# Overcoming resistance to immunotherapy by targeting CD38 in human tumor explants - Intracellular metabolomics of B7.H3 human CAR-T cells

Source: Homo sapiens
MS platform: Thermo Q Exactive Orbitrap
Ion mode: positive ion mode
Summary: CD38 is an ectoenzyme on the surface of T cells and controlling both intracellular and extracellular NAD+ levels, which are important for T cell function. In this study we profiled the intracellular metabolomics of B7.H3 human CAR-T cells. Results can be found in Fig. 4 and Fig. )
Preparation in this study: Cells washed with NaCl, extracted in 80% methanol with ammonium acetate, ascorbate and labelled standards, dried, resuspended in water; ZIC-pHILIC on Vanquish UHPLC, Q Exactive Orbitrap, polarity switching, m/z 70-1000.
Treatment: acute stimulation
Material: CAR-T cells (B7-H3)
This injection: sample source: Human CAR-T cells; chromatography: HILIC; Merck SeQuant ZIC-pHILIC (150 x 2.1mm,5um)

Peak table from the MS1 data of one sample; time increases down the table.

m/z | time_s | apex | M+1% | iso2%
98.071 | 1120 | 2.2e6 | - | -
168.946 | 1120 | 1.7e6 | - | -
318.900 | 1120 | 3.8e5 | - | -
98.071 | 1133 | 5.2e5 | - | -
109.101 | 1136 | 3.3e5 | - | -
172.133 | 1137 | 2.4e6 | 10 | -
152.048 | 1137 | 6.2e5 | - | -
228.196 | 1137 | 4.8e5 | - | -
168.139 | 1137 | 4.4e5 | 13 | -
125.071 | 1137 | 2.4e5 | - | -
146.165 | 1138 | 2.3e6 | 8 | -
340.882 | 1138 | 2.0e6 | - | -
202.217 | 1138 | 2.0e6 | 12 | -
380.875 | 1138 | 1.4e6 | - | -
446.847 | 1138 | 9.2e5 | - | -
552.812 | 1138 | 5.0e5 | - | -
486.840 | 1138 | 5.0e5 | - | -
194.116 | 1138 | 4.9e5 | 7 | -
202.181 | 1138 | 4.8e5 | - | -
144.982 | 1138 | 4.5e5 | - | -
424.865 | 1138 | 4.2e5 | - | -
146.154 | 1138 | 4.0e5 | - | -
208.939 | 1138 | 3.2e5 | - | -
402.883 | 1138 | 3.2e5 | - | -
242.284 | 1138 | 2.8e5 | - | -
142.123 | 1138 | 2.4e5 | - | -
155.107 | 1143 | 2.9e5 | 12 | -
343.145 | 1158 | 9.0e5 | 30 | -
446.847 | 1158 | 3.6e5 | - | -
128.107 | 1160 | 3.8e5 | - | -
280.101 | 1160 | 2.6e5 | - | -
175.119 | 1165 | 3.5e5 | - | -
123.041 | 1167 | 7.5e5 | 10 | 13
98.071 | 1167 | 5.8e5 | - | -
139.018 | 1167 | 3.2e5 | - | -
164.067 | 1167 | 3.0e5 | - | -
214.091 | 1172 | 6.5e5 | 10 | -
149.024 | 1172 | 5.2e5 | - | -
296.926 | 1172 | 4.8e5 | - | -
194.118 | 1189 | 3.2e5 | - | -
239.139 | 1190 | 1.5e6 | - | -
374.904 | 1191 | 7.8e5 | - | -
351.938 | 1191 | 5.1e5 | - | -
375.938 | 1191 | 2.9e5 | - | -
452.881 | 1191 | 2.5e5 | - | -
143.040 | 1194 | 1.7e6 | - | -
261.121 | 1194 | 3.9e5 | - | -
136.062 | 1194 | 3.2e5 | - | -
114.092 | 1195 | 1.7e6 | - | -
104.071 | 1195 | 1.2e6 | - | -
190.108 | 1195 | 4.8e5 | 12 | -
198.001 | 1195 | 4.3e5 | - | -
273.960 | 1195 | 3.3e5 | - | -
297.960 | 1195 | 3.2e5 | - | -
241.155 | 1195 | 2.8e5 | 18 | -
170.118 | 1195 | 2.5e5 | - | -
187.144 | 1195 | 2.4e5 | - | -
197.017 | 1198 | 5.3e5 | - | -
274.994 | 1198 | 2.8e5 | - | -
194.085 | 1199 | 6.9e5 | - | -
119.040 | 1199 | 5.0e5 | - | -
